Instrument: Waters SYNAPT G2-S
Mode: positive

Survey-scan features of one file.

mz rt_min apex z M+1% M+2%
666.480 9.32 5.5e2 - - -
601.427 9.32 5.3e2 - - -
239.149 9.32 4.7e2 - - -
781.583 9.32 4.6e2 1 75 -
621.366 9.32 4.6e2 - - -
577.431 9.34 4.2e3 1 25 -
615.386 9.34 3.8e3 1 33 16
599.412 9.34 3.4e3 - - -
621.456 9.34 3.1e3 1 36 13
643.438 9.34 2.4e3 - - -
473.306 9.34 1.5e3 - - -
457.328 9.34 1.4e3 - - -
687.463 9.34 1.1e3 - - -
776.538 9.34 7.2e2 - - -
507.320 9.34 6.4e2 - - -
798.562 9.34 5.0e2 - - -
557.397 9.34 4.8e2 - - -
489.288 9.36 7.1e2 - - -
386.400 9.36 6.9e2 - - -
703.552 9.38 5.7e2 - - -
509.346 9.38 5.2e2 - - -
565.312 9.38 4.5e2 - - -
327.201 9.38 4.1e2 - - -
539.359 9.38 4.0e2 - - -
746.595 9.38 3.8e2 - - -
802.590 9.39 8.3e2 - - -
688.489 9.39 8.0e2 - - -
411.395 9.39 7.8e2 - - -
469.352 9.39 7.5e2 - - -
771.560 9.39 5.5e2 - - -
550.408 9.39 4.7e2 - - -
335.167 9.39 4.6e2 - - -
904.696 9.41 1.8e3 1 43 -
758.561 9.41 8.4e2 1 47 -
762.570 9.41 4.5e2 - - -
355.284 9.44 2.8e3 - - -
544.456 9.44 2.2e3 1 27 -
516.425 9.44 2.0e3 - - -
327.253 9.44 1.7e3 - - -
819.612 9.44 1.6e3 - - -
458.471 9.44 1.2e3 - - -
831.548 9.44 1.1e3 - - -
795.598 9.44 8.9e2 - - -
936.822 9.44 6.9e2 - - -
439.194 9.44 6.6e2 - - -
777.632 9.44 6.5e2 - - -
842.592 9.44 5.9e2 - - -
714.534 9.44 5.8e2 1 52 -
706.509 9.44 5.5e2 - - -
240.233 9.44 5.3e2 - - -
777.558 9.44 5.1e2 - - -
735.525 9.44 5.0e2 - - -
865.685 9.44 4.8e2 - - -
821.623 9.44 4.8e2 - - -
700.573 9.44 4.4e2 - - -
484.255 9.44 4.4e2 - - -
663.449 9.44 4.3e2 - - -
455.337 9.44 4.3e2 - - -
822.656 9.44 4.1e2 - - -
637.389 9.44 4.0e2 - - -
614.494 9.44 3.8e2 - - -
814.574 9.46 3.5e3 1 54 30
401.238 9.46 1.1e3 - - -
839.291 9.46 7.9e2 - - -
750.609 9.46 7.5e2 1 50 -
539.369 9.46 6.9e2 - - -
719.528 9.46 5.8e2 - - -
313.274 9.46 5.5e2 - - -
784.582 9.46 4.2e2 - - -
495.308 9.46 4.0e2 - - -
798.560 9.46 3.8e2 - - -
279.093 9.47 2.5e3 - - -
908.794 9.47 1.3e3 1 69 -
465.319 9.47 1.1e3 1 40 -
481.293 9.47 1.0e3 - - -
483.369 9.47 9.2e2 - - -
863.644 9.47 8.1e2 - - -
705.504 9.47 7.2e2 - - -
812.573 9.47 7.2e2 - - -
738.571 9.47 6.2e2 - - -
425.326 9.47 5.3e2 - - -
664.513 9.47 5.0e2 - - -
745.594 9.47 4.7e2 - - -
104.070 9.47 4.2e2 - - -
754.535 9.47 4.0e2 - - -
792.669 9.47 3.9e2 - - -
952.729 9.47 3.9e2 - - -
818.609 9.49 2.9e3 - - -
830.546 9.49 2.2e3 - - -
283.263 9.49 2.1e3 - - -
776.625 9.49 1.7e3 1 54 -
395.207 9.49 9.5e2 - - -
698.589 9.49 7.6e2 - - -
768.547 9.49 6.7e2 - - -
732.599 9.49 6.3e2 1 46 -
583.405 9.49 5.4e2 - - -
705.514 9.49 5.3e2 - - -
689.532 9.49 5.2e2 - - -
656.481 9.49 5.1e2 - - -
680.492 9.49 4.2e2 - - -
724.525 9.49 4.0e2 - - -
774.594 9.51 2.5e3 1 45 -
531.364 9.51 7.6e2 - - -
730.556 9.51 6.9e2 - - -
568.440 9.51 4.7e2 - - -
799.622 9.51 4.5e2 - - -
563.356 9.51 3.9e2 - - -
759.552 9.51 3.8e2 - - -
730.567 9.52 3.5e3 1 46 14
579.330 9.52 4.2e2 - - -
724.518 9.52 4.1e2 - - -
686.540 9.54 3.9e3 1 35 -
284.295 9.54 1.7e3 - - -
777.541 9.54 1.2e3 - - -
539.380 9.54 1.0e3 - - -
636.468 9.54 4.5e2 - - -
435.199 9.54 3.7e2 - - -
598.488 9.56 6.1e3 1 38 -
642.513 9.56 4.3e3 1 39 -
755.532 9.56 1.9e3 - - -
577.371 9.56 5.5e2 - - -
931.725 9.56 4.3e2 - - -
787.595 9.56 3.8e2 - - -
554.462 9.58 6.0e3 1 39 -
733.518 9.58 3.1e3 1 30 -
495.352 9.58 9.0e2 - - -
814.584 9.58 8.8e2 1 35 -
481.869 9.58 6.5e2 2 97 -
594.369 9.58 6.3e2 - - -
737.555 9.58 6.1e2 - - -
914.741 9.58 4.3e2 - - -
393.296 9.58 3.9e2 - - -
510.435 9.59 5.7e3 1 30 -
689.490 9.59 5.7e3 1 35 -
711.503 9.59 3.6e3 - - -
449.383 9.59 2.7e3 - - -
493.409 9.59 1.4e3 - - -
385.236 9.59 1.4e3 - - -
962.736 9.59 1.1e3 1 61 -
733.534 9.59 6.3e2 - - -
716.548 9.59 3.8e2 - - -
667.477 9.61 7.2e3 - - -
405.357 9.61 3.7e3 - - -
383.314 9.61 1.3e3 - - -
399.287 9.61 7.2e2 - - -
339.288 9.61 6.7e2 - - -
566.389 9.61 6.2e2 - - -
507.324 9.61 5.5e2 - - -
826.628 9.61 5.5e2 - - -
731.579 9.61 4.6e2 - - -
963.732 9.61 4.2e2 - - -
783.599 9.61 3.9e2 - - -
930.724 9.63 9.4e2 - - -
449.379 9.63 5.9e2 - - -
703.491 9.63 4.2e2 - - -
694.522 9.64 5.7e2 2 49 -
838.635 9.64 4.3e2 - - -
864.665 9.64 4.3e2 - - -
732.545 9.64 4.0e2 - - -
593.424 9.66 1.3e3 - - -
619.357 9.66 3.9e2 - - -
392.314 9.68 1.2e3 - - -
820.657 9.68 6.0e2 - - -
469.328 9.68 4.9e2 - - -
665.386 9.68 3.9e2 - - -
423.323 9.71 1.6e3 - - -
439.297 9.71 1.2e3 - - -
550.416 9.71 6.8e2 - - -
325.211 9.71 5.0e2 - - -
958.760 9.71 4.9e2 - - -
773.601 9.71 4.5e2 - - -
509.323 9.72 1.8e3 1 27 -
493.349 9.72 1.4e3 1 38 -
691.488 9.72 6.7e2 - - -
816.596 9.72 5.5e2 - - -
790.589 9.72 5.4e2 - - -
693.528 9.72 5.1e2 - - -
654.603 9.72 4.7e2 - - -
177.113 9.72 4.3e2 - - -
607.359 9.72 4.2e2 - - -
400.415 9.72 4.2e2 - - -
678.478 9.72 4.1e2 - - -
491.373 9.74 8.0e3 - - -
482.860 9.74 6.9e3 2 59 -
684.525 9.74 7.4e2 - - -
640.496 9.74 7.4e2 - - -
704.547 9.74 4.1e2 - - -
773.578 9.74 4.0e2 - - -
920.690 9.76 5.0e3 - - -
469.359 9.76 3.0e3 - - -
677.474 9.76 5.7e2 - - -
512.380 9.76 4.8e2 - - -
675.516 9.76 4.6e2 - - -
782.588 9.76 4.4e2 - - -
658.510 9.76 4.3e2 - - -
561.362 9.76 4.1e2 - - -
761.586 9.76 3.8e2 - - -
876.662 9.78 6.3e3 - - -
688.485 9.78 2.7e3 1 24 -
519.403 9.78 9.6e2 2 61 -
